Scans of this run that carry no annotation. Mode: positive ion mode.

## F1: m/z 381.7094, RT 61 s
top, over 70% | 136.0756
high, 30 to 70% | 207.1128, 215.1385, 292.1267, 381.7107
mid, 10 to 30% | 120.0742, 129.1025, 137.0795, 173.0927, 181.0976, 205.0894, 211.1391, 235.0832, 235.1082, 239.1493, 240.1323, 257.1595, 270.1462, 373.1931, 380.2018
low, up to 10% | 101.0647, 187.0961, 225.1225, 240.1018, 241.1317, 264.1321, 275.1025, 295.1317

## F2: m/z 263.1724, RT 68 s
top, over 70% | 157.1322, 185.1282, 244.1634
mid, 10 to 30% | 86.0962, 157.0990, 158.1354, 188.0735, 205.0958, 227.1103, 245.0860
low, up to 10% | 84.0774, 98.0607, 102.0590, 112.0820, 129.0990, 130.0512, 143.1191, 146.0677, 156.0695, 159.0950, 167.1217, 170.0620, 171.0987, 186.1315, 198.1057, 226.1489, 230.0988, 245.1540

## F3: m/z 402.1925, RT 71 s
top, over 70% | 148.0593, 188.0714, 332.1396
high, 30 to 70% | 205.0963, 235.0900, 400.2291
mid, 10 to 30% | 116.0733, 130.0509, 184.1442, 191.0903, 199.0736, 215.1299, 217.0874, 217.1185, 230.1096, 258.1470, 285.1415, 286.1275, 309.1645, 312.1865, 333.1500, 356.1554, 373.1644, 400.1588, 402.1921
low, up to 10% | 101.1066, 185.0949, 201.0720

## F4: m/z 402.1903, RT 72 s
top, over 70% | 148.0588, 188.0694, 332.1453
high, 30 to 70% | 205.0975, 235.0894, 400.2325
mid, 10 to 30% | 102.0566, 173.0891, 175.1086, 199.0711, 229.1253, 230.1103, 255.1349, 268.1717, 314.1357, 333.1269, 333.1536, 355.1574, 373.1788, 393.1929, 402.1886
low, up to 10% | 187.1059, 203.1003, 215.1361, 240.1340, 242.1250, 258.1420, 284.1867

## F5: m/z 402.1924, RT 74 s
top, over 70% | 332.1392
high, 30 to 70% | 102.0561, 148.0600, 188.0675, 203.0997, 205.0964, 235.0935, 258.1354, 400.2362
mid, 10 to 30% | 112.0785, 129.1019, 173.0962, 175.1088, 189.0719, 227.0695, 230.1064, 240.1103, 240.1258, 241.1183, 247.1058, 255.1290, 267.1577, 285.1561, 314.1283, 355.1700, 373.1723, 393.1832, 393.6861

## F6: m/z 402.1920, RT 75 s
top, over 70% | 148.0621, 235.0924
high, 30 to 70% | 205.0940, 332.1445, 400.2422
mid, 10 to 30% | 102.0536, 130.0532, 148.0213, 181.1298, 183.1423, 187.0744, 199.1440, 203.1012, 217.0839, 219.0962, 230.1198, 240.1360, 241.1174, 255.1270, 258.1504, 272.1646, 285.1590, 314.1345, 315.1738, 356.1364, 373.1696, 383.1393, 400.1725

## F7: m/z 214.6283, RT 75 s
top, over 70% | 130.0506
mid, 10 to 30% | 84.0498, 102.0568, 110.0687, 115.0948, 122.0849, 130.0707, 131.1216, 143.1215, 144.1065, 151.0626, 157.0862, 166.1238, 169.1374, 181.0974
low, up to 10% | 130.0254, 145.1017, 157.1328, 167.0782, 168.0951, 185.1174, 195.1111

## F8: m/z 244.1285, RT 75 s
top, over 70% | 86.0976, 104.0529, 217.1347
high, 30 to 70% | 104.0381, 105.0473, 120.0852, 121.0670, 130.0809, 134.0514, 141.1047, 147.0715, 179.0659, 181.0658, 187.1068, 199.1536, 202.0986, 209.1241, 211.1395, 227.0737, 227.1040, 229.0710, 229.1194, 240.1359
mid, 10 to 30% | 139.0915, 171.0969, 183.1543, 197.0905, 226.1539

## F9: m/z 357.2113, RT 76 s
top, over 70% | 242.1492, 357.2144
high, 30 to 70% | 199.1795, 227.1741
mid, 10 to 30% | 116.0705, 155.0812, 164.0985, 180.1115, 211.1119, 226.1169, 228.1393, 245.1152, 246.1510, 246.1792, 268.1707, 340.1937
low, up to 10% | 153.0651, 165.0661, 182.1324, 195.1041, 209.0794, 211.0619, 211.1353, 220.0961, 243.1452, 244.1449, 294.1775, 355.1614

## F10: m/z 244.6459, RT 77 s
top, over 70% | 104.0519, 146.0653, 147.1118, 217.1318
high, 30 to 70% | 107.0858, 111.0983, 120.0792, 126.0618, 147.0738, 183.1411, 193.1301, 226.0968, 227.1066, 227.1637, 243.1457
mid, 10 to 30% | 84.0762, 103.0605, 147.0420, 156.0713, 167.0715, 172.1147, 184.0968, 185.1285, 225.1147, 226.1519, 229.1543, 235.1102, 243.1130

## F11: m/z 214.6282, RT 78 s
top, over 70% | 130.0541
mid, 10 to 30% | 84.0479, 85.0794, 87.1053, 110.0713, 126.9824, 131.0553, 142.0186, 144.1017, 157.1374, 169.0864, 169.1225, 170.0508, 171.0962, 185.1328, 186.1120, 186.1347, 186.1665, 187.1095, 197.0813
low, up to 10% | 154.0376, 213.1250

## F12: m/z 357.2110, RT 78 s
top, over 70% | 242.1456
high, 30 to 70% | 357.2091
mid, 10 to 30% | 116.0680, 164.0947, 183.1459, 199.1096, 199.1822, 214.1561, 224.0776, 227.1707, 243.1591, 339.1993
low, up to 10% | 129.1019, 132.1007, 147.0800, 170.1202, 173.0900, 181.0954, 184.0989, 185.1674, 211.0993, 226.1240, 227.1061, 244.1636, 251.1520, 268.1620, 339.1608, 355.2041

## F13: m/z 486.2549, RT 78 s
top, over 70% | 229.1528, 486.2593
high, 30 to 70% | 245.1113
mid, 10 to 30% | 244.1307, 258.1122, 261.1452, 286.1761, 484.2152
low, up to 10% | 147.0762, 169.1011, 183.1132, 201.0974, 209.0874, 212.1087, 221.0615, 225.1550, 229.1134, 230.1073, 231.1586, 240.1007, 242.1431, 243.1349, 246.1077, 247.1249, 260.1631, 268.1643, 331.1626, 428.2530

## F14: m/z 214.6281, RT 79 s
top, over 70% | 185.1271
high, 30 to 70% | 84.0488, 101.0723, 130.0481
mid, 10 to 30% | 102.0569, 110.0672, 111.0454, 111.0914, 115.0914, 127.0089, 133.0263, 143.0974, 149.1241, 165.1439, 169.0809, 177.1035, 185.1055, 188.0796, 197.0918, 197.1260, 199.1711, 201.0833, 212.1497, 213.0803
low, up to 10% | 183.1463, 196.2016

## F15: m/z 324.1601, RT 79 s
top, over 70% | 272.1321
high, 30 to 70% | 229.1523
mid, 10 to 30% | 112.0867, 166.0882, 183.1505, 213.1211, 244.1662
low, up to 10% | 106.0446, 115.0795, 116.0668, 120.0808, 203.0961, 207.1151, 211.1422, 219.1479, 248.1281, 249.1070, 253.1117, 264.1711, 273.0447, 287.0996, 292.1646, 301.1482, 302.1483, 305.1610, 316.1478, 322.1337, 322.2156

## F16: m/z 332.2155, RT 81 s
top, over 70% | 213.1599, 227.1759
high, 30 to 70% | 185.1609, 187.1452, 199.1801, 215.1391
mid, 10 to 30% | 102.0557, 120.0690, 132.1023, 155.0814, 173.0932, 185.1135, 187.1092, 201.0877, 201.1228, 203.0970, 203.1340, 215.1030, 217.1177, 219.1326, 227.1050, 227.1331, 228.1748, 314.1725, 314.2090, 330.1978
low, up to 10% | 183.0721, 211.1460

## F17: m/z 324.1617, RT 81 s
top, over 70% | 272.1382
high, 30 to 70% | 229.1534
mid, 10 to 30% | 183.1485, 200.1454, 212.1087, 213.0716, 244.1646, 271.1465, 272.0873, 273.1382, 301.1582, 324.1585
low, up to 10% | 91.0437, 98.0680, 120.0823, 164.0837, 166.0900, 168.1310, 175.0963, 191.1194, 192.0994, 207.1180, 220.1534, 228.1301, 230.1172, 233.0924, 293.1095, 322.1818

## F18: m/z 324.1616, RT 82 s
top, over 70% | 272.1336
high, 30 to 70% | 229.1509
mid, 10 to 30% | 120.0834, 166.0846, 183.1492, 200.1488, 207.1061, 247.1269, 273.1427, 301.1596, 324.1599
low, up to 10% | 98.0392, 130.0874, 160.0729, 166.0647, 173.1322, 174.1358, 182.0490, 183.1297, 192.0768, 195.0702, 199.0664, 200.1291, 213.0884, 227.1113, 259.1003, 269.1549, 322.1781

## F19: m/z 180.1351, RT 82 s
top, over 70% | 129.1023
high, 30 to 70% | 86.0955, 118.0812
mid, 10 to 30% | 84.0697, 87.1029, 103.0551, 130.0526, 130.1032, 131.1485, 147.1059
low, up to 10% | 131.0850

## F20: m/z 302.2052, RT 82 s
top, over 70% | 185.1626, 227.1726
high, 30 to 70% | 189.1183, 199.1811, 213.1566, 302.2072
mid, 10 to 30% | 86.0939, 187.1096, 200.1808, 215.1338, 228.1816, 300.1886
low, up to 10% | 84.0773, 87.1004, 112.0865, 116.0680, 129.1063, 134.9805, 171.1165, 189.0723, 199.1467, 202.0834, 211.1446, 228.1393, 258.1417, 260.1351, 282.1780, 284.1687

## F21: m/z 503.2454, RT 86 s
top, over 70% | 243.1083, 503.2452
high, 30 to 70% | 187.1071, 244.1269, 372.1450
mid, 10 to 30% | 132.0770, 197.1306, 226.0827, 261.1362, 344.1781, 373.1312, 486.2058, 500.2810, 501.2623, 501.2769
low, up to 10% | 171.1154, 199.1044, 227.0960, 245.1409, 246.0437, 253.1179, 258.1077, 281.1162, 296.0875, 309.1171, 355.1337, 373.1665, 486.2392

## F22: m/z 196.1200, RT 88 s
top, over 70% | 120.0802
mid, 10 to 30% | 121.0847, 129.0947, 147.1191, 169.1299
low, up to 10% | 84.0813, 103.0545, 111.0623, 112.1153, 121.0689, 130.0717, 130.1033, 141.1363, 148.1159, 166.0375, 167.0820, 176.1284, 177.0969, 183.1501, 196.1164

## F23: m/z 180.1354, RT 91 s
top, over 70% | 84.0824
high, 30 to 70% | 120.0763, 129.1034, 180.1363
mid, 10 to 30% | 121.0733, 129.0874, 163.1012, 164.1392, 175.1045

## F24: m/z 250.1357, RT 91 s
top, over 70% | 120.0791
high, 30 to 70% | 104.0530, 156.0767, 219.1450, 235.1205
mid, 10 to 30% | 102.0569, 110.0732, 121.0886, 138.0660, 207.1198, 247.1448
low, up to 10% | 84.0835, 111.0783, 113.0762, 139.0835, 144.0819, 157.0803, 157.1652, 159.0975, 171.1078, 187.0575, 202.1174, 216.1162, 219.0448, 220.1532, 221.1539, 229.1557, 236.1245

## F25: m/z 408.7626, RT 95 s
top, over 70% | 199.1797, 213.1231, 408.7595
high, 30 to 70% | 129.1024, 227.1728, 228.1747, 275.2069
mid, 10 to 30% | 86.0972, 116.0725, 130.0854, 173.1281, 201.1213, 212.1426, 216.0879, 217.0794, 219.1544, 227.0985, 229.1180, 235.1013, 244.1294, 249.1534, 258.1855, 276.2083, 293.1623, 295.1201, 298.1355, 312.1531, 330.1636

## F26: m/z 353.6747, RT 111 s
top, over 70% | 175.0891
high, 30 to 70% | 127.0859, 203.0832, 260.1971
mid, 10 to 30% | 104.0531, 129.1017, 147.1116, 245.0780, 261.0912, 353.6757
low, up to 10% | 86.0961, 120.0747, 128.0900, 130.0887, 176.0905, 188.0734, 199.0707, 201.1218, 204.0873, 217.0830, 227.0628, 233.0915, 235.1077, 242.1833, 261.1960, 294.1401, 304.1351, 352.1544

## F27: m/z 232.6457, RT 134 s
top, over 70% | 120.0806
high, 30 to 70% | 181.0981
mid, 10 to 30% | 103.0528, 121.0856, 129.1022, 182.1012, 186.1237, 189.1231, 231.0972
low, up to 10% | 84.0826, 104.0605, 106.0494, 107.0463, 125.0684, 132.1021, 143.1148, 166.0580, 167.0763, 168.1101, 169.1127, 177.1032, 183.0997, 185.0818, 194.0656, 204.1334, 214.1255, 223.1520, 229.1559

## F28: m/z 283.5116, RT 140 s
top, over 70% | 120.0824
mid, 10 to 30% | 104.0492, 116.0717, 129.0982, 130.0392, 132.0482, 132.1061, 133.0322, 133.0634, 170.0546, 173.1259, 187.1012, 189.0823, 196.0788, 199.1411, 207.1677, 219.0839, 219.1136, 223.1479, 228.1404, 229.0858, 240.1756, 241.0664, 248.1243, 249.2285, 253.1263, 266.1362, 277.1122

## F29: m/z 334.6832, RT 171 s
top, over 70% | 201.1225
high, 30 to 70% | 212.1013, 229.1541
mid, 10 to 30% | 167.0822, 184.1073, 195.0730, 229.1204, 309.1514
low, up to 10% | 86.0957, 96.0814, 132.1027, 141.1022, 156.1023, 168.0800, 183.1147, 183.1481, 185.1098, 189.0388, 202.1218, 213.0965, 214.1059, 230.1128, 230.1597, 239.1218, 239.1428, 264.1337, 280.1662, 326.1707

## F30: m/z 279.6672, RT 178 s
top, over 70% | 120.0815
high, 30 to 70% | 166.0859, 171.1480, 199.1400
mid, 10 to 30% | 121.0837, 183.1270, 197.1251, 263.1376
low, up to 10% | 86.0886, 98.0591, 107.0436, 126.0580, 127.0500, 131.0329, 153.1288, 167.0903, 167.1165, 169.0972, 169.1343, 170.1360, 172.1526, 180.1004, 182.1187, 195.0864, 195.1104, 200.1452, 263.1057, 264.1384

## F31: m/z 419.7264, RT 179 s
top, over 70% | 230.1125
mid, 10 to 30% | 183.1492, 231.1016, 240.1677, 252.1315, 337.2252, 365.2152
low, up to 10% | 86.0979, 116.0725, 118.0767, 133.0643, 147.0224, 152.0773, 155.0785, 185.0909, 187.0715, 198.1340, 213.0908, 229.1548, 236.0942, 245.1259, 285.1663, 286.1836, 314.1627, 342.1765, 366.1631, 366.2331, 399.1958

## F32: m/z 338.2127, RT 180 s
top, over 70% | 116.0695
high, 30 to 70% | 237.1361
mid, 10 to 30% | 110.0703, 117.0745, 166.0624, 220.1102
low, up to 10% | 116.0352, 127.1266, 164.1219, 170.0908, 173.0892, 209.1437, 210.1338, 211.0266, 211.1328, 221.1174, 223.1454, 229.1542, 231.0954, 233.1397, 237.0824, 238.1383, 251.1522, 261.1348, 277.1751, 279.1541, 298.1802, 324.2276

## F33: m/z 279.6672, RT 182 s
top, over 70% | 120.0818, 166.0877
high, 30 to 70% | 171.1496, 199.1400
mid, 10 to 30% | 121.0840, 144.0777, 169.1320, 197.1296, 200.1399, 263.1454
low, up to 10% | 102.9835, 110.0715, 121.0418, 133.0589, 146.0576, 167.0847, 168.0935, 171.1250, 172.1530, 180.0827, 182.1236, 183.1264, 195.1143, 201.1240, 233.0993, 233.1301, 235.1373, 270.2087

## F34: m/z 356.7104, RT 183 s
top, over 70% | 229.1544
high, 30 to 70% | 116.0707
mid, 10 to 30% | 199.1786, 227.1753, 230.1608, 240.1463, 245.1848, 269.1033
low, up to 10% | 88.0970, 129.1059, 166.0981, 169.1277, 180.0765, 181.0924, 183.1243, 200.1760, 211.1160, 212.1484, 223.1144, 227.1458, 231.1585, 245.1497, 247.1381, 251.1408, 270.1041, 295.1738, 320.1684, 355.1567

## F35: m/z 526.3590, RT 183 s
top, over 70% | 215.1396
high, 30 to 70% | 526.3540
mid, 10 to 30% | 116.0696, 120.0812, 173.1296, 187.1033, 197.1266, 199.1456, 201.1207, 216.1367, 217.1363, 227.1684, 229.1508, 244.1270, 263.1365, 270.1460, 300.1894, 302.1493, 312.1860, 312.2201, 328.2278, 362.2180, 409.2670, 413.2752, 524.2403, 524.2637
low, up to 10% | 185.1652, 360.2010

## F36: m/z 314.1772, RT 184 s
top, over 70% | 217.1301, 245.1270
high, 30 to 70% | 116.0728, 229.1525
mid, 10 to 30% | 86.0961, 120.0784, 121.0706, 133.1097, 198.0900, 213.0311, 218.1257, 246.1285, 263.1400, 270.1724, 274.1455, 278.1638, 302.1410
low, up to 10% | 119.0446, 121.0868, 155.0851, 184.0770, 187.0881, 198.1547, 253.1109, 264.1307, 284.1415, 286.1797, 297.1826

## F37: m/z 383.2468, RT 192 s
top, over 70% | 244.1281
high, 30 to 70% | 185.1646, 213.1600
mid, 10 to 30% | 86.0991, 169.1334, 310.2136
low, up to 10% | 98.0599, 130.0504, 147.0756, 183.1481, 186.1740, 197.1264, 198.1296, 211.1413, 213.1310, 214.1622, 215.1396, 227.0981, 229.1556, 244.0792, 245.1327, 246.1324, 308.1957, 311.2149, 326.2426, 327.2457, 338.2025, 343.2003

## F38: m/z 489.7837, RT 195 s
top, over 70% | 326.2062
high, 30 to 70% | 116.0709, 229.1526
mid, 10 to 30% | 173.1277, 201.1242, 203.1026, 226.1197, 327.2065, 340.1589, 453.2437
low, up to 10% | 148.0633, 171.1527, 195.1141, 198.1229, 199.1437, 213.1201, 217.1354, 230.1093, 230.1555, 245.1250, 247.1524, 263.1410, 326.1471, 328.2105, 341.1624, 342.1808, 425.2453, 454.2408

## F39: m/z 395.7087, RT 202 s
top, over 70% | 229.1525
high, 30 to 70% | 245.1274, 261.1223
mid, 10 to 30% | 86.0985, 116.0716, 120.0765, 212.1042, 217.1304, 230.1602, 233.1290, 262.1285, 286.1706, 290.1491
low, up to 10% | 136.0715, 197.1289, 217.1023, 235.1414, 257.1343, 279.1357, 283.1488, 302.1427, 316.1668, 318.1356, 322.1922, 326.1630, 387.1937, 394.1824, 394.2071

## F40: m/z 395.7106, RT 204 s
top, over 70% | 229.1535
high, 30 to 70% | 237.1355, 350.2202
mid, 10 to 30% | 116.0728, 120.0818, 230.1549, 233.1279, 245.1298, 247.1423, 261.1207, 279.1425, 376.1940
low, up to 10% | 86.0974, 102.0581, 121.0899, 136.0764, 164.1120, 183.1496, 193.1341, 197.1256, 209.1310, 217.1348, 220.1010, 231.1558, 238.1321, 305.1967, 351.2054, 377.2044

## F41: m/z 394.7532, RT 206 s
top, over 70% | 229.1549
high, 30 to 70% | 237.1332, 350.2160
mid, 10 to 30% | 116.0702, 166.0594, 220.1050, 230.1532, 376.1956
low, up to 10% | 98.0614, 191.1275, 194.1411, 209.1414, 211.1418, 223.1506, 233.1370, 238.1383, 251.1521, 261.1248, 262.1568, 263.1328, 279.1428, 318.1586, 324.2282, 329.1976, 350.1761, 351.2172, 377.2026, 383.2245

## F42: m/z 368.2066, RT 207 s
top, over 70% | 116.0704
high, 30 to 70% | 120.0820
mid, 10 to 30% | 136.0754, 185.1656, 213.1593, 217.1360, 229.1517, 245.1239, 293.1632
low, up to 10% | 117.0766, 152.0846, 183.1502, 194.1169, 212.0998, 214.1608, 220.1409, 230.1575, 233.1323, 261.1217, 262.1032, 263.1378, 265.1682, 289.0991, 294.1660, 320.1935, 358.2105, 359.2069, 360.1906

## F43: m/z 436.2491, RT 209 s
top, over 70% | 116.0692
high, 30 to 70% | 171.1135, 229.1581, 245.1319, 322.1889, 415.2368
mid, 10 to 30% | 116.0453, 132.0924, 178.0431, 184.0681, 200.0778, 224.1162, 230.1597, 231.1447, 247.1606, 259.1817, 261.1302, 268.1631, 268.2062, 325.1823, 330.1991, 344.1844, 355.1881, 359.2171, 372.2599, 408.1788, 415.2758, 436.2430

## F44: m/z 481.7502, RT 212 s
top, over 70% | 120.0803, 223.1060
high, 30 to 70% | 227.1006, 245.1269
mid, 10 to 30% | 121.0834, 171.1115, 217.1325, 224.1080, 268.1652, 326.1692, 471.2214
low, up to 10% | 143.1181, 197.1269, 199.1073, 201.1254, 218.1366, 228.1030, 229.1562, 246.1314, 298.1734, 322.1725, 327.1773, 374.1718, 387.2367, 415.2249, 425.2332, 443.2265, 473.2440

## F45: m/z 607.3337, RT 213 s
top, over 70% | 230.1125
mid, 10 to 30% | 183.1469, 231.1138, 337.2227
low, up to 10% | 116.0720, 136.0750, 185.1476, 185.1678, 197.1258, 213.0894, 213.1550, 217.1305, 229.1529, 233.1277, 240.1693, 245.1281, 252.1283, 257.1196, 261.1239, 268.1668, 269.1669, 310.2089, 365.2169, 376.2231, 408.1891, 594.3204, 595.3291, 604.3046

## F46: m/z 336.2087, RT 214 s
top, over 70% | 120.0814
high, 30 to 70% | 86.0968, 132.1001, 171.1502
mid, 10 to 30% | 133.1085, 195.1126, 199.1447, 217.1298, 279.1705, 296.2000, 314.1930
low, up to 10% | 98.0596, 103.0556, 120.0508, 121.0870, 126.0541, 167.1155, 169.1374, 172.1481, 174.1239, 196.1451, 197.1241, 245.1328, 263.1339, 293.2089, 294.1820, 315.1586, 334.1456

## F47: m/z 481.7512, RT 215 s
top, over 70% | 120.0795, 229.1503
high, 30 to 70% | 116.0728, 215.1458, 223.1072, 235.1147
mid, 10 to 30% | 129.0964, 172.1581, 183.1465, 195.1113, 199.0984, 199.1500, 199.1877, 201.1305, 227.0976, 230.1153, 231.1682, 245.1229, 252.1320, 269.1541, 275.1475, 326.1688, 364.2105, 374.1746, 409.2384, 418.1396, 426.2610, 471.2373

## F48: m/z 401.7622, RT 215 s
top, over 70% | 229.1534
high, 30 to 70% | 251.1484
mid, 10 to 30% | 230.1581, 364.2325
low, up to 10% | 110.0717, 116.0703, 166.0608, 178.1262, 183.1455, 211.1423, 212.1440, 223.1555, 229.0765, 229.0958, 231.1600, 233.1370, 234.1228, 235.1235, 252.1539, 261.1321, 279.1427, 324.2242, 336.2147, 336.7092, 365.2343, 376.1975, 377.1997, 401.7633

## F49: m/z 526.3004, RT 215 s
top, over 70% | 526.2979
high, 30 to 70% | 227.1573, 229.1528
mid, 10 to 30% | 116.0686, 171.0903, 181.0942, 215.1388, 312.1742, 395.2282, 413.2166, 524.2675, 524.2953
low, up to 10% | 86.0989, 130.0637, 157.0799, 158.0917, 229.0998, 230.1106, 230.1520, 233.1238, 244.1216, 251.1366, 267.1573, 268.1484, 284.1753, 395.1738, 396.2347, 414.1880

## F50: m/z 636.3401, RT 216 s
top, over 70% | 229.1510, 230.1143, 376.1846, 636.3378
high, 30 to 70% | 116.0699, 120.0832, 183.1463, 211.1416, 213.1228, 215.1399, 217.1306, 226.1158, 233.1273, 244.1375, 261.1303, 279.1317, 327.2008, 455.2560
mid, 10 to 30% | 155.0820, 227.1013, 234.1213, 253.1549, 263.1372, 296.1758, 308.1970, 326.2104, 358.1700, 583.3395

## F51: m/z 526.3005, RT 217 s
top, over 70% | 526.3011
high, 30 to 70% | 215.1382
mid, 10 to 30% | 158.0838, 171.0907, 227.1497, 229.1518, 268.1355, 284.1772, 312.1676, 395.2250, 413.2216
low, up to 10% | 86.0988, 116.0709, 147.1188, 159.0940, 168.0841, 171.0569, 181.0953, 217.1358, 228.1611, 229.1115, 244.1284, 250.1576, 267.1434, 296.1354, 313.1779, 360.1913, 396.2264

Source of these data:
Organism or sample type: Staphylococcus caprae
MS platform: maXis
Run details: material: bacterial culture supernatant extract; medium: Tryptic Soy Broth; setting: healthy human skin isolate; extract: methanol
Dataset: Staphylococcus healthy skin isolates
